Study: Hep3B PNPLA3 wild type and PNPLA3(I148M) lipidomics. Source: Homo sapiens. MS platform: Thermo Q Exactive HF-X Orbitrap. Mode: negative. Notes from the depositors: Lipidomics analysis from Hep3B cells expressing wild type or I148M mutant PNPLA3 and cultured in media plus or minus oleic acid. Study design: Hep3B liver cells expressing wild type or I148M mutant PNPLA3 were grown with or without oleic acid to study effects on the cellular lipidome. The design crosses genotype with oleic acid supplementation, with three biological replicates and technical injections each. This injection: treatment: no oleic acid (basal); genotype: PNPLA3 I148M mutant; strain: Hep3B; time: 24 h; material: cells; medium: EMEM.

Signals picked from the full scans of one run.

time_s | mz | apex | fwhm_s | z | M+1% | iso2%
793 | 830.6852 | 1.2e5 | 4 | - | - | -
793 | 834.6026 | 1.1e5 | 18 | - | - | -
793 | 1618.1917 | 6.4e4 | 12 | - | - | -
793 | 822.5647 | 4.7e4 | 18 | - | - | -
794 | 1510.0823 | 9.3e4 | 12 | - | - | -
794 | 742.1554 | 8.9e4 | 11 | 1 | 45 | -
794 | 1616.1823 | 8.0e4 | 15 | - | - | -
794 | 772.5770 | 6.8e4 | 11 | - | - | -
794 | 944.5724 | 5.7e4 | 19 | - | - | -
794 | 737.6725 | 5.4e4 | 9 | - | - | -
794 | 748.5701 | 4.7e4 | 18 | - | - | -
795 | 1529.1330 | 2.5e5 | 7 | 1 | 44 | -
795 | 1379.8410 | 2.1e5 | 7 | 1 | 111 | 51
795 | 900.5851 | 1.6e5 | 25 | - | - | -
795 | 946.4998 | 1.5e5 | 8 | 1 | 41 | -
795 | 830.4997 | 1.4e5 | 18 | 1 | 54 | -
795 | 742.9079 | 1.4e5 | 8 | 1 | 44 | -
795 | 1502.1160 | 1.3e5 | 9 | 1 | 106 | 58
795 | 736.6810 | 9.5e4 | 6 | - | - | -
795 | 748.4697 | 8.3e4 | 10 | - | - | -
795 | 847.5836 | 7.0e4 | 12 | - | - | -
795 | 1512.0940 | 6.6e4 | 5 | - | - | -
795 | 1592.1742 | 6.5e4 | 10 | - | - | -
795 | 805.6250 | 6.4e4 | 5 | - | - | -
795 | 837.6112 | 6.0e4 | 14 | - | - | -
795 | 207.6480 | 5.3e4 | 19 | - | - | -
795 | 215.1285 | 5.0e4 | 19 | - | - | -
795 | 271.2279 | 4.9e4 | 18 | - | - | -
795 | 248.9525 | 4.6e4 | 8 | - | - | -
795 | 207.6530 | 4.5e4 | 18 | - | - | -
795 | 1014.4889 | 4.3e4 | 10 | - | - | -
795 | 1096.5232 | 4.1e4 | 19 | - | - | -
795 | 750.5438 | 2.5e5 | 9 | 1 | 50 | -
795 | 856.5288 | 2.1e5 | 17 | 1 | 59 | -
795 | 1486.0827 | 1.9e5 | 5 | 1 | 107 | 55
795 | 826.5018 | 1.2e5 | 7 | - | - | -
795 | 940.4860 | 1.2e5 | 13 | 1 | 62 | -
795 | 795.5552 | 7.7e4 | 4 | - | - | -
795 | 1532.0854 | 7.5e4 | 11 | 1 | 98 | -
795 | 1596.1168 | 7.0e4 | 11 | 1 | 98 | -
795 | 1028.5362 | 6.9e4 | 22 | - | - | -
795 | 297.1621 | 5.3e4 | 20 | - | - | -
796 | 771.5734 | 2.0e5 | 15 | - | - | -
796 | 425.4001 | 1.3e5 | 28 | - | - | -
796 | 961.5528 | 8.7e4 | 16 | - | - | -
796 | 736.5849 | 8.3e4 | 25 | - | - | -
796 | 825.6345 | 6.6e4 | 10 | - | - | -
796 | 914.5511 | 6.0e4 | 19 | - | - | -
796 | 848.5431 | 5.1e4 | 8 | - | - | -
796 | 894.4885 | 4.7e4 | 11 | - | - | -
796 | 787.5324 | 4.4e4 | 10 | - | - | -
797 | 1192.7566 | 2.2e5 | 7 | 1 | 77 | 34
797 | 853.6441 | 1.4e5 | 19 | 1 | 70 | -
797 | 868.6077 | 1.1e5 | 27 | - | - | -
797 | 1480.8885 | 1.0e5 | 6 | 1 | 95 | 63
797 | 1008.4731 | 7.2e4 | 5 | - | - | -
797 | 820.5624 | 6.3e4 | 18 | - | - | -
797 | 841.6265 | 5.1e4 | 11 | - | - | -
797 | 839.6063 | 4.0e4 | 16 | - | - | -
797 | 311.2227 | 3.7e4 | 18 | - | - | -
798 | 724.5307 | 8.0e4 | 7 | - | - | -
798 | 581.1381 | 4.2e4 | 16 | - | - | -
799 | 915.5984 | 1.8e5 | 7 | 1 | 42 | -
799 | 842.5916 | 1.8e5 | 19 | - | - | -
799 | 214.1346 | 1.3e5 | 154 | - | - | -
799 | 804.6643 | 6.5e4 | 12 | - | - | -
799 | 232.9310 | 4.8e4 | 16 | - | - | -
799 | 805.0043 | 3.5e4 | 13 | - | - | -
800 | 812.5849 | 6.3e4 | 16 | - | - | -
800 | 645.1507 | 4.4e4 | 5 | - | - | -
801 | 957.5695 | 1.9e5 | 6 | 1 | 43 | -
801 | 801.5707 | 1.2e5 | 15 | - | - | -
801 | 862.5983 | 9.8e4 | 15 | - | - | -
801 | 800.5597 | 8.6e4 | 9 | - | - | -
801 | 901.5856 | 8.2e4 | 8 | - | - | -
801 | 830.6642 | 7.1e4 | 12 | - | - | -
801 | 896.5001 | 3.9e4 | 11 | - | - | -
802 | 212.9788 | 3.0e5 | 238 | - | - | -
802 | 966.5662 | 2.0e5 | 26 | 1 | 54 | -
802 | 778.6375 | 6.2e4 | 13 | - | - | -
802 | 761.5173 | 4.8e4 | 21 | - | - | -
802 | 622.5411 | 4.1e4 | 8 | - | - | -
802 | 667.5145 | 3.9e4 | 14 | - | - | -
802 | 843.5941 | 1.2e5 | 20 | - | - | -
802 | 1002.5213 | 3.8e4 | 12 | - | - | -
802 | 681.6161 | 3.6e4 | 6 | - | - | -
803 | 842.5329 | 1.5e5 | 7 | - | - | -
803 | 811.5790 | 9.3e4 | 25 | - | - | -
803 | 1277.8085 | 7.7e4 | 6 | 1 | 53 | -
803 | 791.6187 | 6.8e4 | 15 | - | - | -
803 | 869.6105 | 5.4e4 | 28 | - | - | -
803 | 312.1720 | 4.6e4 | 18 | - | - | -
803 | 873.6702 | 4.3e4 | 10 | - | - | -
803 | 831.5036 | 4.2e4 | 5 | - | - | -
803 | 1102.5408 | 4.0e4 | 12 | - | - | -
803 | 295.2278 | 3.7e4 | 39 | - | - | -
804 | 822.5278 | 6.4e4 | 8 | 1 | 73 | -
804 | 863.6015 | 6.3e4 | 15 | - | - | -
804 | 910.5203 | 4.9e4 | 7 | 1 | 53 | -
804 | 485.4198 | 4.0e4 | 14 | - | - | -
804 | 595.3253 | 3.6e4 | 10 | - | - | -
804 | 212.9987 | 3.4e4 | 14 | - | - | -
804 | 844.5367 | 3.4e4 | 10 | - | - | -
805 | 877.5825 | 8.8e4 | 12 | - | - | -
805 | 1034.5536 | 8.5e4 | 15 | 1 | 47 | -
806 | 1150.7475 | 2.3e5 | 7 | 1 | 78 | 33
806 | 737.5819 | 5.6e4 | 23 | - | - | -
807 | 892.6072 | 5.4e4 | 6 | - | - | -
807 | 853.5789 | 4.9e4 | 27 | - | - | -
807 | 1380.8440 | 4.0e4 | 7 | - | - | -
807 | 645.4491 | 4.0e4 | 59 | - | - | -
808 | 1421.8122 | 4.2e4 | 7 | 1 | 104 | -
808 | 657.4753 | 4.1e4 | 22 | - | - | -
808 | 629.4813 | 4.0e4 | 5 | - | - | -
809 | 1008.5384 | 7.2e4 | 20 | - | - | -
809 | 1166.7417 | 5.8e4 | 6 | 1 | 75 | -
809 | 848.5438 | 4.3e4 | 13 | - | - | -
809 | 697.4689 | 4.1e4 | 5 | - | - | -
810 | 1030.7038 | 6.7e4 | 6 | 1 | 51 | -
810 | 1078.7283 | 5.3e4 | 10 | - | - | -
811 | 904.6190 | 3.9e4 | 5 | - | - | -
811 | 704.5233 | 1.3e5 | 8 | 1 | 63 | -
811 | 860.5616 | 9.9e4 | 9 | - | - | -
811 | 228.9054 | 4.9e4 | 17 | - | - | -
811 | 808.5774 | 4.2e4 | 7 | - | - | -
811 | 786.6103 | 4.2e4 | 8 | - | - | -
811 | 1454.8745 | 3.6e4 | 5 | - | - | -
812 | 1192.7139 | 8.2e4 | 5 | 1 | 63 | -
814 | 907.6257 | 1.1e5 | 13 | - | - | -
814 | 674.5135 | 5.7e4 | 6 | - | - | -
815 | 763.5693 | 1.4e5 | 18 | - | - | -
815 | 841.6470 | 1.4e5 | 16 | - | - | -
816 | 980.5827 | 4.2e4 | 25 | - | - | -
816 | 784.5865 | 4.2e4 | 21 | - | - | -
817 | 568.5311 | 2.6e5 | 6 | 1 | 37 | -
817 | 824.5427 | 1.9e5 | 12 | 1 | 47 | -
817 | 941.6120 | 1.7e5 | 5 | 1 | 53 | -
817 | 636.5189 | 6.8e4 | 8 | - | - | -
817 | 892.5314 | 5.3e4 | 13 | - | - | -
818 | 762.5662 | 3.2e5 | 20 | - | - | -
818 | 845.6580 | 3.9e4 | 14 | - | - | -
818 | 1580.1650 | 3.7e4 | 11 | - | - | -
818 | 610.5411 | 3.7e4 | 5 | - | - | -
818 | 294.9822 | 3.5e4 | 22 | - | - | -
819 | 439.4154 | 2.1e5 | 163 | - | - | -
819 | 860.5468 | 1.3e5 | 8 | 1 | 54 | -
819 | 860.4976 | 6.9e4 | 11 | - | - | -
819 | 842.6461 | 6.7e4 | 21 | 1 | 51 | -
819 | 1538.1177 | 4.6e4 | 4 | - | - | -
819 | 762.3815 | 4.5e4 | 6 | - | - | -
819 | 768.1782 | 3.8e4 | 3 | - | - | -
819 | 770.9614 | 3.5e4 | 6 | - | - | -
820 | 904.5302 | 2.2e5 | 8 | 1 | 51 | 22
820 | 912.5953 | 1.6e5 | 18 | - | - | -
820 | 898.5137 | 1.3e5 | 8 | 1 | 47 | -
820 | 972.5184 | 9.9e4 | 9 | 1 | 50 | -
820 | 882.5426 | 8.3e4 | 7 | 1 | 52 | -
820 | 966.5009 | 6.9e4 | 10 | - | - | -
820 | 1464.8929 | 6.5e4 | 7 | 1 | 91 | -
820 | 1542.1463 | 5.9e4 | 5 | 1 | 100 | -
820 | 768.9493 | 5.8e4 | 10 | - | - | -
820 | 486.9968 | 4.5e4 | 55 | - | - | -
820 | 1034.4883 | 3.7e4 | 8 | - | - | -
820 | 1016.5350 | 3.4e4 | 22 | - | - | -
820 | 311.2227 | 3.4e4 | 23 | - | - | -
821 | 866.5166 | 1.0e5 | 8 | 1 | 42 | -
821 | 1500.1045 | 5.6e4 | 4 | - | - | -
821 | 852.5163 | 5.5e4 | 8 | - | - | -
821 | 1244.7497 | 4.7e4 | 8 | - | - | -
821 | 986.5650 | 4.0e4 | 19 | - | - | -
821 | 482.3357 | 3.9e4 | 17 | - | - | -
821 | 474.2860 | 3.7e4 | 18 | - | - | -
821 | 948.5499 | 7.9e4 | 10 | 1 | 43 | -
821 | 1040.5042 | 4.1e4 | 9 | - | - | -
821 | 239.1287 | 3.9e4 | 27 | - | - | -
821 | 229.9369 | 3.5e4 | 13 | - | - | -
821 | 861.5022 | 3.4e4 | 12 | - | - | -
822 | 789.5846 | 1.6e5 | 14 | - | - | -
822 | 954.5678 | 1.2e5 | 28 | 1 | 58 | -
822 | 862.5585 | 8.8e4 | 17 | - | - | -
822 | 1004.6895 | 5.0e4 | 6 | - | - | -
822 | 932.5720 | 4.1e4 | 7 | - | - | -
822 | 981.5838 | 3.7e4 | 13 | - | - | -
822 | 1054.5516 | 3.4e4 | 8 | - | - | -
823 | 924.5949 | 3.0e5 | 17 | - | - | -
823 | 992.5819 | 7.5e4 | 16 | 1 | 54 | -
823 | 913.5992 | 7.5e4 | 21 | - | - | -
823 | 885.6330 | 6.6e4 | 12 | - | - | -
823 | 808.5731 | 6.2e4 | 7 | - | - | -
823 | 926.6027 | 6.0e4 | 14 | - | - | -
823 | 1022.5530 | 5.0e4 | 25 | 1 | 70 | -
824 | 894.6237 | 8.3e4 | 28 | 1 | 62 | -
824 | 835.5812 | 3.5e4 | 21 | - | - | -
825 | 903.6004 | 1.2e5 | 7 | 1 | 55 | -
826 | 925.5989 | 1.5e5 | 18 | - | - | -
826 | 1367.8406 | 1.2e5 | 7 | 1 | 96 | 51
826 | 241.9960 | 8.8e4 | 58 | - | - | -
826 | 1261.8162 | 5.0e4 | 5 | 1 | 72 | -
826 | 1060.5701 | 3.9e4 | 12 | - | - | -
827 | 884.6301 | 2.4e5 | 21 | - | - | -
